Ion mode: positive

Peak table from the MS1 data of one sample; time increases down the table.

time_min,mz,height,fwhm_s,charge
12.20,154.972,4.2e1,6,-
12.21,102.507,3.3e1,39,-
12.21,113.016,3.2e1,3,-
12.22,674.229,1.1e2,10,-
12.22,692.236,5.1e1,15,-
12.22,141.984,3.7e1,13,-
12.23,637.270,9.6e1,28,-
12.23,639.262,4.1e1,7,-
12.23,313.904,3.0e1,5,-
12.24,100.960,3.6e1,12,-
12.24,114.958,3.6e1,37,-
12.25,703.269,5.7e1,5,-
12.25,284.909,3.7e1,11,-
12.26,691.237,6.9e1,17,-
12.26,660.234,5.1e1,23,-
12.26,685.264,3.6e1,15,-
12.28,111.520,8.5e1,6,-
12.28,112.517,5.8e1,4,-
12.30,675.237,1.3e2,19,-
12.30,186.982,7.0e1,43,-
12.30,614.408,3.1e1,4,-
12.31,140.990,1.1e2,9,-
12.31,674.234,8.5e1,3,-
12.31,383.256,3.9e1,8,-
12.34,702.263,3.1e1,5,-
12.34,408.263,3.0e1,7,-
12.35,147.936,9.3e1,6,-
12.35,245.883,5.3e1,9,-
12.36,397.379,5.6e1,4,-
12.37,279.158,8.7e1,17,-
12.37,276.053,8.3e1,7,-
12.37,205.087,4.8e1,7,-
12.38,721.231,6.2e1,7,1
12.38,571.475,4.0e1,16,1
12.39,689.248,1.1e2,11,-
12.39,707.245,6.8e1,5,-
12.39,705.271,4.7e1,5,-
12.40,655.277,5.2e1,39,-
12.40,133.977,4.4e1,11,-
12.40,656.281,4.3e1,9,-
